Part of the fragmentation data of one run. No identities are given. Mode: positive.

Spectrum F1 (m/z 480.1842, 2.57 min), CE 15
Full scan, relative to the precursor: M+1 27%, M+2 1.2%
MZ           abundance
-------------------------
163.074      32
174.063      24
180.100      22
203.070      100
204.073      28
249.055      25
252.020      20
285.153      25
304.155      43
442.082      24

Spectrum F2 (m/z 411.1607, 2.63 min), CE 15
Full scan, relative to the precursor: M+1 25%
MZ           abundance
-------------------------
137.136      66
141.000      63
171.065      76
194.050      63
211.111      87
218.077      60
223.132      65
235.092      74
263.112      63
370.155      100

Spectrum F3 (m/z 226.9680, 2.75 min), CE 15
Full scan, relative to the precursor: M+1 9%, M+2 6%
MZ           abundance
-------------------------
128.062      13
138.001      12
147.028      29
147.982      100
148.033      17
156.044      14
165.041      12
165.993      19
173.135      12
223.000      11

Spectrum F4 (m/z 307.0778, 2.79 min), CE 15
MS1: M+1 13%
MZ           abundance
-------------------------
120.997      6
147.011      42
147.018      6
147.983      100
148.015      6
148.986      9
163.007      97
164.011      5
181.015      9
226.970      20

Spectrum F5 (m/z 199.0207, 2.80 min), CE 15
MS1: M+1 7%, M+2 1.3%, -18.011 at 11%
MZ           abundance
-------------------------
115.055      93
115.859      91
125.005      61
128.977      68
139.907      64
142.076      98
157.085      68
157.101      70
159.118      100
170.029      82

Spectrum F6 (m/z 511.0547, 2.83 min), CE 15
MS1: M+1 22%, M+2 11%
MZ           abundance
-------------------------
116.059      62
221.083      51
223.045      51
224.984      42
239.180      49
240.185      40
265.116      82
283.080      48
285.185      100
320.955      54

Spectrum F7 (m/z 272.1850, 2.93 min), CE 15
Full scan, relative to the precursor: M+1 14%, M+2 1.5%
MZ           abundance
-------------------------
118.158      18
122.130      29
129.093      36
144.101      36
188.039      18
189.997      20
191.098      22
213.112      100
213.118      30
272.185      94

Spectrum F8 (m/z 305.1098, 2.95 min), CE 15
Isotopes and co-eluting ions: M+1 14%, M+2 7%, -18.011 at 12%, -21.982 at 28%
MZ           abundance
-------------------------
147.981      27
162.011      25
163.005      21
165.993      23
180.069      34
180.100      21
180.105      23
190.123      21
242.188      21
305.107      100

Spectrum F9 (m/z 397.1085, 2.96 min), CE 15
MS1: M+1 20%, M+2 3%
MZ           abundance
-------------------------
134.097      28
153.011      25
200.980      43
221.081      100
223.094      59
223.100      24
228.116      25
241.076      24
315.058      31
357.336      27

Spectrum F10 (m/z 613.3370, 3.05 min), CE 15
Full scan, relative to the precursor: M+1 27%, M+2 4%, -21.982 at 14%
MZ           abundance
-------------------------
211.105      64
248.092      60
249.859      88
283.113      78
297.043      74
442.463      64
543.253      66
595.693      58
613.329      75
613.338      100

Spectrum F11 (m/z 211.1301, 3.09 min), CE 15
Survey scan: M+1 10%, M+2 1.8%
MZ           abundance
-------------------------
117.068      45
128.064      100
142.008      43
152.091      45
154.056      59
154.075      41
165.102      57
169.804      76
170.095      47
183.175      51

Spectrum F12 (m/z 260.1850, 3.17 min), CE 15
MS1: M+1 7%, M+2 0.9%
MZ           abundance
-------------------------
115.053      100
142.076      70
145.083      52
151.918      59
153.068      52
157.069      86
169.064      95
172.949      55
223.065      55
239.130      75

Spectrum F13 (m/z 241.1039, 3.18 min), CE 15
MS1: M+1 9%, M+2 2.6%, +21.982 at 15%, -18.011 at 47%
MZ           abundance
-------------------------
127.958      79
128.064      95
128.991      63
135.078      60
140.898      91
158.045      51
163.993      58
189.190      58
201.055      100
231.065      65

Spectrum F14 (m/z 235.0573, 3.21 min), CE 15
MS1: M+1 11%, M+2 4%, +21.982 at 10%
MZ           abundance
-------------------------
121.084      54
132.902      43
133.912      100
150.090      65
167.914      42
168.203      58
173.067      52
179.037      52
190.117      45
191.052      49

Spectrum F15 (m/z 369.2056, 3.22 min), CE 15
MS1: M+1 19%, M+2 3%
MZ           abundance
-------------------------
130.067      13
132.092      16
163.008      25
199.913      16
260.945      14
277.122      14
289.213      14
304.773      14
324.803      13
369.204      100

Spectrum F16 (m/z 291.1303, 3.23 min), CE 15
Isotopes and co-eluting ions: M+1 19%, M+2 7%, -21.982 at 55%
MZ           abundance
-------------------------
119.086      56
130.064      100
145.077      53
151.047      65
166.966      58
190.848      63
199.108      58
202.094      65
206.066      54
224.094      72

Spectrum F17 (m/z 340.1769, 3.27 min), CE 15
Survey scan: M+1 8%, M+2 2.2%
MZ           abundance
-------------------------
111.945      89
114.048      91
123.028      68
150.984      72
166.071      70
167.116      96
198.024      58
246.088      92
333.822      100
336.380      74

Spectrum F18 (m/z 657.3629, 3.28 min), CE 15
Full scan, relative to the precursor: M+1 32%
MZ           abundance
-------------------------
143.845      4
185.129      5
319.175      4
376.901      4
379.775      5
380.986      4
408.152      4
427.521      4
433.879      4
657.364      100

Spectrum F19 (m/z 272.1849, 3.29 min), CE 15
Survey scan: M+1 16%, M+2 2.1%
MZ           abundance
-------------------------
128.060      47
129.088      34
129.093      37
131.921      36
134.049      34
144.101      100
149.929      91
151.110      41
190.907      36
203.071      44

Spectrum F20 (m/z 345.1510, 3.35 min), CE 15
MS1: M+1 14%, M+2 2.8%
MZ           abundance
-------------------------
128.065      78
133.991      49
164.106      51
199.025      49
201.125      48
266.999      63
268.143      66
281.050      48
290.937      61
345.153      100

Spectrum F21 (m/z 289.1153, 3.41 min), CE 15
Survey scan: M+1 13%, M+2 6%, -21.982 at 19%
MZ           abundance
-------------------------
105.068      100
115.054      96
121.139      100
129.071      67
134.048      64
147.070      76
152.987      93
171.087      75
217.106      69
247.878      89

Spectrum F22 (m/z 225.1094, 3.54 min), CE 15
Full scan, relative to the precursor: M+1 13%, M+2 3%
MZ           abundance
-------------------------
142.042      78
154.130      51
159.047      96
167.916      59
181.991      92
182.083      65
182.221      92
195.147      57
215.884      100
216.270      57

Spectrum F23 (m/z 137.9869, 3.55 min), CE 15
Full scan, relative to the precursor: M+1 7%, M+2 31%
MZ           abundance
-------------------------
115.053      100
122.094      56

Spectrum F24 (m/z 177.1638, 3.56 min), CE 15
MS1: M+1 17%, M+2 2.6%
MZ           abundance
-------------------------
117.070      100
136.019      42
136.025      33
174.045      44

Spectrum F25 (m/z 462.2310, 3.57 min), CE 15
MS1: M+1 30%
MZ           abundance
-------------------------
149.054      27
153.019      32
159.029      42
207.081      30
243.073      30
269.140      29
283.082      27
291.809      27
446.279      28
462.234      100

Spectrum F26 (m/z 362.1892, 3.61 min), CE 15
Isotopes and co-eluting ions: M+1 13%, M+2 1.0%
MZ           abundance
-------------------------
121.034      57
136.020      50
139.054      50
161.097      53
179.072      47
199.077      53
207.021      41
210.024      100
216.771      50
231.058      74

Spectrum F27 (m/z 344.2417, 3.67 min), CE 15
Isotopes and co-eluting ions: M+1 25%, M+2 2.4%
MZ           abundance
-------------------------
144.100      50
147.119      43
156.045      47
216.220      44
234.130      32
241.273      35
253.080      40
308.710      34
314.234      37
344.244      100

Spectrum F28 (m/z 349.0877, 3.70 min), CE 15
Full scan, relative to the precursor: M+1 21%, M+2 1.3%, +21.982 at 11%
MZ           abundance
-------------------------
135.065      88
143.083      94
150.091      97
163.109      91
167.961      88
168.085      85
180.989      100
199.101      94
202.981      94
322.295      100

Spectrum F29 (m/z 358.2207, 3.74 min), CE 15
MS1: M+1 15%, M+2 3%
MZ           abundance
-------------------------
109.103      100
127.941      41
152.199      50
161.096      38
179.102      39
179.996      45
237.164      43
249.014      39
281.138      35
339.943      50

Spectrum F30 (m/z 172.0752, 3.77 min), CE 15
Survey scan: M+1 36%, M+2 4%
MZ           abundance
-------------------------
115.054      100
117.068      71
120.091      79
142.039      47
158.070      55
158.098      53

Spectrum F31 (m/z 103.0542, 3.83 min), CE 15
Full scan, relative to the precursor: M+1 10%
MZ           abundance
-------------------------
102.047      22
103.055      100
103.171      18

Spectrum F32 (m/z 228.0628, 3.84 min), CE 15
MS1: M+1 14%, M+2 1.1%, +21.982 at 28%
MZ           abundance
-------------------------
109.084      52
115.056      47
131.050      52
134.099      39
157.979      78
159.985      53
175.114      44
184.990      53
187.008      100
187.991      41

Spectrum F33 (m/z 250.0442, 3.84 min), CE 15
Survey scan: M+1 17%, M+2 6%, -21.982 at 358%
MZ           abundance
-------------------------
131.049      31
132.902      59
137.062      31
149.906      100
150.914      21
157.998      19
159.885      24
165.000      19
175.076      18
208.941      18

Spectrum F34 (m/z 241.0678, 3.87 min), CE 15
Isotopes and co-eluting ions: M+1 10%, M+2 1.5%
MZ           abundance
-------------------------
104.050      65
107.051      56
110.976      60
111.958      81
127.051      88
132.903      79
137.108      58
160.988      71
178.998      60
198.100      100

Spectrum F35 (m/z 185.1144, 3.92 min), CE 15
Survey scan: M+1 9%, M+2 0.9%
MZ           abundance
-------------------------
102.068      82
103.957      45
104.025      73
121.093      100
128.060      78
144.026      47
148.164      53
163.851      65
164.117      43
167.219      55

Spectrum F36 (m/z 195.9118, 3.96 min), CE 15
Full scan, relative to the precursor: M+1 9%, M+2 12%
MZ           abundance
-------------------------
113.963      100
117.936      22
117.958      18
138.062      22
141.076      28
156.970      21
167.078      32
167.101      26
170.084      38
183.107      28

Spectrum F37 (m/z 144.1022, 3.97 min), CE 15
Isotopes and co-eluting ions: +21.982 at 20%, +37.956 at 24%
MZ           abundance
-------------------------
118.063      73
144.099      100

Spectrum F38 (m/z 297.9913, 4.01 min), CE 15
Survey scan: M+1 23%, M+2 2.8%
MZ           abundance
-------------------------
134.972      58
152.002      55
197.103      56
199.120      100
211.086      73
214.033      51
217.021      62
227.082      60
227.118      63
228.091      53

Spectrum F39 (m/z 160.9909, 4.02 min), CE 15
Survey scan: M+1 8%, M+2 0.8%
MZ           abundance
-------------------------
123.909      100
133.063      70

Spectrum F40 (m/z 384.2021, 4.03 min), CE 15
MZ           abundance
-------------------------
159.119      63
195.990      63
201.029      63
220.914      83
224.148      100
250.103      76
257.092      76
270.015      67
279.860      78
343.984      72

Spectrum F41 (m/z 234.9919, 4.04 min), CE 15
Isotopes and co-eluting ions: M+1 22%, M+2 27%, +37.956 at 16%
MZ           abundance
-------------------------
105.034      46
119.044      26
125.027      27
132.905      100
139.055      26
149.907      54
151.923      40
154.905      70
177.901      47
182.069      43

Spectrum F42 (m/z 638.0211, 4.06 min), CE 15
MZ           abundance
-------------------------
115.086      71
145.060      100
159.111      67
198.127      66
213.157      64
214.080      75
285.158      72
313.156      68
543.319      75
613.361      67

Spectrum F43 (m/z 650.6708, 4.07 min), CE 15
MZ           abundance
-------------------------
211.144      49
279.713      45
288.128      40
321.732      46
470.031      39
482.915      36
629.992      50
633.315      56
640.999      40
650.664      100

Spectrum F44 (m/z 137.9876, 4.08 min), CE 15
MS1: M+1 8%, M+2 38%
MZ           abundance
-------------------------
115.051      100

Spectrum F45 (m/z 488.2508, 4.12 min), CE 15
MZ           abundance
-------------------------
155.073      43
186.960      36
192.981      34
196.045      47
226.032      33
267.078      35
293.113      40
313.161      100
351.138      37
353.666      45

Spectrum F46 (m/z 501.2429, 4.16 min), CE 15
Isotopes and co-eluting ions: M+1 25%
MZ           abundance
-------------------------
192.011      6
197.082      44
210.081      3
293.137      3
311.026      4
325.179      3
457.257      7
462.722      4
492.876      4
501.244      100

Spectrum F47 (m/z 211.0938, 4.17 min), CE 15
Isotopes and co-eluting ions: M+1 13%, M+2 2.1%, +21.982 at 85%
MZ           abundance
-------------------------
100.932      100
132.904      34
141.067      34
145.981      36
157.092      55
164.016      39
165.017      38
167.084      43
172.954      45
206.936      48

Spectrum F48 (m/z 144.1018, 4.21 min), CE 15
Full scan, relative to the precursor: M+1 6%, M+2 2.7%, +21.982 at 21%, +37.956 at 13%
MZ           abundance
-------------------------
105.811      31
116.041      40
128.064      54
144.100      100

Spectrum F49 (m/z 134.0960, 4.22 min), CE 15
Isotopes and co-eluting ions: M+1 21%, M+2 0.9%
MZ           abundance
-------------------------
105.069      100

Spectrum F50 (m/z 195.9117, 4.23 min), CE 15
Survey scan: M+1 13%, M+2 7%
MZ           abundance
-------------------------
100.955      57
112.980      48
115.970      100
116.978      48
120.951      67
124.009      67
129.071      65
134.082      57
141.072      75
155.086      65

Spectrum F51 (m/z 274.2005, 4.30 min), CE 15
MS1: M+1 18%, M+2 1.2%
MZ           abundance
-------------------------
130.065      100
132.903      63
132.981      35
133.912      58
144.099      43
164.962      39
169.930      43
186.085      36
193.051      38
256.097      42

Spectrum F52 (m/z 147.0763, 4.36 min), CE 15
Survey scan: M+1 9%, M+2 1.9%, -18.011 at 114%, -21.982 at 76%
MZ           abundance
-------------------------
107.061      100

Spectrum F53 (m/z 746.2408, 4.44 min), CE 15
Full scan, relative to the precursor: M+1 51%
MZ           abundance
-------------------------
103.059      44
198.974      44
226.072      51
249.013      41
269.103      49
285.077      45
292.075      92
308.072      48
365.174      66
403.082      100

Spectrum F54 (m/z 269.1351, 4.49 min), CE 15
MZ           abundance
-------------------------
112.966      89
115.962      59
119.083      66
122.979      100
126.948      60
129.068      77
148.922      70
167.074      64
172.883      62
200.995      68

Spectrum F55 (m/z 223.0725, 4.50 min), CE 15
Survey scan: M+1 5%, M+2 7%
MZ           abundance
-------------------------
122.031      59
122.095      100
134.911      89
136.075      78
143.895      88
144.952      63
151.921      70
183.927      74
190.937      70
192.875      73

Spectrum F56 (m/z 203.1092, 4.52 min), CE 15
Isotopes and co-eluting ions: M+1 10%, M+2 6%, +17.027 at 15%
MZ           abundance
-------------------------
102.943      44
108.065      44
115.141      47
116.061      60
129.063      44
132.039      53
148.052      100
152.047      47
153.126      86
176.084      51

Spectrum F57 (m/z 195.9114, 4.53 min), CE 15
MZ           abundance
-------------------------
102.034      34
102.952      66
104.050      100
114.044      32
115.053      55
136.933      30
138.954      28
138.967      62
139.042      57
164.043      36

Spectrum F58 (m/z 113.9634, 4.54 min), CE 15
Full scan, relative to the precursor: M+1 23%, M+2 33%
MZ           abundance
-------------------------
102.003      100

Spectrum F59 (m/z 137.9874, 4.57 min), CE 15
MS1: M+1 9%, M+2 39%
MZ           abundance
-------------------------
103.534      100
106.848      80
114.971      80
121.077      80

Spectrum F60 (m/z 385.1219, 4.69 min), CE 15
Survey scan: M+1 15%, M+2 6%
MZ           abundance
-------------------------
134.103      71
163.074      67
191.072      93
192.996      100
203.034      56
209.080      56
214.046      71
354.314      80
357.845      58
370.129      62

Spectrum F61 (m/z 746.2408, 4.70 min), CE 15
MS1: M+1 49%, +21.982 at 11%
MZ           abundance
-------------------------
131.950      37
189.960      37
213.046      63
224.031      42
292.074      100
300.063      39
303.068      51
383.376      43
385.119      37
485.592      40

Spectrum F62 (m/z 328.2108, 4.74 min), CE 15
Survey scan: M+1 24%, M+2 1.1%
MZ           abundance
-------------------------
100.988      17
107.086      24
209.874      100
223.143      23
227.881      41
247.130      17
249.834      24
258.271      22
281.735      22
310.770      17

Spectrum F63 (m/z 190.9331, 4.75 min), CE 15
MZ           abundance
-------------------------
105.072      31
107.084      25
115.056      34
145.056      62
153.030      34
161.094      27
165.070      100
173.067      31
173.097      69
177.854      55

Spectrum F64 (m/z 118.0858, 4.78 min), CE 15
MZ           abundance
-------------------------
118.087      100

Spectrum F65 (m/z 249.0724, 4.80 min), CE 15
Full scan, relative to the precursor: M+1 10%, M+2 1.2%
MZ           abundance
-------------------------
131.051      10
132.903      29
133.911      13
149.071      11
149.907      100
151.085      12
152.922      12
164.930      11
167.915      30
175.037      15

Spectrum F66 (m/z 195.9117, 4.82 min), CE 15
MZ           abundance
-------------------------
100.074      54
111.044      70
113.967      35
118.922      100
119.019      72
124.964      33
132.048      69
135.066      52
140.046      63
155.179      61

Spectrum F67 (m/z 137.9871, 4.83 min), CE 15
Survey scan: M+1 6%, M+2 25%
MZ           abundance
-------------------------
101.120      61
106.486      100

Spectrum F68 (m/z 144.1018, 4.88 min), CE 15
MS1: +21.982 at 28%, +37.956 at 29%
MZ           abundance
-------------------------
115.043      100
115.055      92
128.062      88
144.103      60

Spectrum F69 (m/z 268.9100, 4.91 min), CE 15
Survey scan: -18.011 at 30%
MZ           abundance
-------------------------
148.924      88
151.991      69
168.932      86
180.921      90
181.919      76
193.221      100
199.105      83
205.956      67
212.873      74
263.912      76

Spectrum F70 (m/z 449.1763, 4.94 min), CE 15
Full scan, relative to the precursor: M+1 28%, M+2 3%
MZ           abundance
-------------------------
112.074      3
123.045      4
138.091      6
184.094      2
273.183      3
276.159      45
277.160      4
277.169      3
300.156      3
449.176      100

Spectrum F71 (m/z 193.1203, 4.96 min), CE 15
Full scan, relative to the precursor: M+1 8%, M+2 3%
MZ           abundance
-------------------------
107.017      47
121.062      72
122.074      63
128.063      100
144.010      50
149.055      81
178.079      83
181.061      81

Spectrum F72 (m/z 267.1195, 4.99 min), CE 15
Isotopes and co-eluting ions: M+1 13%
MZ           abundance
-------------------------
119.085      44
128.062      39
141.069      46
147.082      36
149.907      39
151.920      40
184.945      44
185.024      41
210.879      55
267.120      100

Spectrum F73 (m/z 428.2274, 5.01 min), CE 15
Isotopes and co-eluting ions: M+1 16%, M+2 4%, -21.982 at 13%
MZ           abundance
-------------------------
151.074      23
174.898      13
181.106      24
191.080      11
245.051      14
251.164      14
280.930      12
321.103      14
327.819      18
428.230      100

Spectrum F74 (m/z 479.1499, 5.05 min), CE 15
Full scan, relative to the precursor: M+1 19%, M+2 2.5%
MZ           abundance
-------------------------
119.161      41
183.090      38
220.938      58
239.070      35
241.101      31
301.077      46
303.089      100
303.120      55
304.163      35
447.915      38

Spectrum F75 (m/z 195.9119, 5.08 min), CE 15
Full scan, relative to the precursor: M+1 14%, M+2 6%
MZ           abundance
-------------------------
121.066      76
126.901      100
143.088      97
153.068      44

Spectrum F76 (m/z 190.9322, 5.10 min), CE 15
MZ           abundance
-------------------------
103.041      20
107.048      100
123.958      43
135.041      17

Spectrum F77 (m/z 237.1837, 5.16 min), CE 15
MZ           abundance
-------------------------
118.924      22
132.903      100
133.902      16
133.911      27
149.907      19
150.907      19
150.915      71
152.061      21
195.091      18
223.085      20

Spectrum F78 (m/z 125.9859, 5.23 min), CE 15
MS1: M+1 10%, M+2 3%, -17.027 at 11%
MZ           abundance
-------------------------
115.055      100

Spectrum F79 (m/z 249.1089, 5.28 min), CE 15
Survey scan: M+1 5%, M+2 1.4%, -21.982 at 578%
MZ           abundance
-------------------------
132.904      88
149.906      100
150.910      28
150.918      31
151.075      15
151.903      40
167.917      92
169.914      22
190.933      60
208.946      15

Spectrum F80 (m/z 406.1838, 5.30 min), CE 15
MZ           abundance
-------------------------
141.072      43
159.122      39
231.094      89
231.132      42
232.045      49
274.142      100
275.142      51
321.943      49
346.789      43
366.075      43

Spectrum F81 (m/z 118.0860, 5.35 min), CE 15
MZ           abundance
-------------------------
106.387      44
118.085      100
118.089      40

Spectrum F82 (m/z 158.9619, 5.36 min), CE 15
MZ           abundance
-------------------------
102.047      100
122.094      42
125.730      57

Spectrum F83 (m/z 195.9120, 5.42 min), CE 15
MZ           abundance
-------------------------
107.050      53
113.966      100
114.935      100
117.959      56
118.919      100
120.953      47
142.039      50
153.022      91
160.200      47
184.113      81

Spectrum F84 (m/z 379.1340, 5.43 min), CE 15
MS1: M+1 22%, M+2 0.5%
MZ           abundance
-------------------------
105.070      65
205.998      59
209.943      100
248.045      69
252.010      91
264.795      65
308.669      59
317.848      57
317.856      56
379.133      100

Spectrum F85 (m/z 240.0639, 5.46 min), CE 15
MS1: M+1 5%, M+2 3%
MZ           abundance
-------------------------
110.976      26
116.049      26
116.056      60
120.954      29
141.072      71
169.077      72
170.058      100
176.876      35
202.008      41
202.206      40

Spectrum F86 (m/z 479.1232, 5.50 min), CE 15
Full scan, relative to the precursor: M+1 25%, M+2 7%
MZ           abundance
-------------------------
110.073      100
134.979      63
155.081      85
207.013      71
300.290      63
320.763      85
324.069      71
324.347      98
400.952      68
457.207      68

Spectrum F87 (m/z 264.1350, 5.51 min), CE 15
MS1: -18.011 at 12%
MZ           abundance
-------------------------
105.070      58
116.909      36
119.017      34
132.904      100
136.053      33
151.922      65
156.891      66
169.932      32
182.094      42
227.040      31

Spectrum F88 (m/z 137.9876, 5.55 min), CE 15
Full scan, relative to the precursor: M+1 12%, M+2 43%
MZ           abundance
-------------------------
100.957      52
109.496      48
109.557      76
115.055      100
118.898      72
126.208      100

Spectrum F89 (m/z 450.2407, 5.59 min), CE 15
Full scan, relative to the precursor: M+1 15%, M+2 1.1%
MZ           abundance
-------------------------
264.163      6
268.134      9
275.952      8
289.170      7
329.908      12
337.025      7
351.064      12
381.963      8
441.727      7
450.242      100

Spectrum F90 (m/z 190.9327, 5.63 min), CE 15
MZ           abundance
-------------------------
106.065      46
117.073      80
122.060      100
127.055      100
135.043      73
143.084      56
145.065      34
151.024      46
151.054      51
174.065      90

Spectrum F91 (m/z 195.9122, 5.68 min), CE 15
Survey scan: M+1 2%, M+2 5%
MZ           abundance
-------------------------
110.094      50
113.964      50
117.935      82
141.069      100
151.176      57
169.063      57

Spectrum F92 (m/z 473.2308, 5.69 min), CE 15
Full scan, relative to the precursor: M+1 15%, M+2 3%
MZ           abundance
-------------------------
121.087      35
180.103      48
181.101      35
189.126      45
218.064      39
237.100      37
298.142      100
335.991      51
355.997      41
387.766      32

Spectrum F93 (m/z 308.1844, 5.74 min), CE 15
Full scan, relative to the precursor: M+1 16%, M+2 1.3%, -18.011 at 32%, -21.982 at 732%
MZ           abundance
-------------------------
115.056      28
145.065      26
146.068      19
147.073      14
192.866      12
209.872      100
210.878      26
227.883      24
248.101      15
250.897      30

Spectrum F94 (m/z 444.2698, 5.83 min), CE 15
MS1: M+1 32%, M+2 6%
MZ           abundance
-------------------------
161.138      89
174.937      55
180.999      67
234.037      89
248.154      64
260.090      62
268.092      59
279.073      61
307.091      64
307.103      100

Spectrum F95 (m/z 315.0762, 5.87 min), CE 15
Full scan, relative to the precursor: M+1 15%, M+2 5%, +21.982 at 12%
MZ           abundance
-------------------------
103.054      59
130.066      100
145.065      61
155.859      45
186.019      67
199.122      68
205.035      49
212.092      63
243.107      49
255.111      46

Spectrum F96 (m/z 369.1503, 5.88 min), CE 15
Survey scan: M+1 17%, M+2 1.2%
MZ           abundance
-------------------------
109.063      82
197.079      82
199.052      96
220.061      67
222.011      78
239.059      82
256.153      76
260.789      80
299.336      100
327.080      100

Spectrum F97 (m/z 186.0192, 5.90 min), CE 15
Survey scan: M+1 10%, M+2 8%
MZ           abundance
-------------------------
115.054      80
117.068      40
123.011      53
129.066      100
129.166      35
144.176      58
146.063      36
163.052      35
169.098      45
170.081      36

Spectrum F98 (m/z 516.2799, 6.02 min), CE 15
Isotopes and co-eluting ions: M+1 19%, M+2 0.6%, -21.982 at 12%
MZ           abundance
-------------------------
165.089      27
216.102      14
233.117      14
317.106      21
323.825      12
339.253      12
351.149      21
490.824      12
500.190      12
516.282      100

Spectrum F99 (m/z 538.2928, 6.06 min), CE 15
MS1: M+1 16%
MZ           abundance
-------------------------
161.033      3
174.808      5
275.119      3
292.818      4
365.270      3
392.476      3
404.010      3
496.921      3
508.126      4
538.294      100

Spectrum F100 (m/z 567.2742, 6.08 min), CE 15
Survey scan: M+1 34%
MZ           abundance
-------------------------
119.051      65
176.108      45
273.141      72
310.979      54
328.126      78
373.238      100
376.112      69
390.121      48
469.147      43
567.273      93

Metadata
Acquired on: Waters SYNAPT G2-S
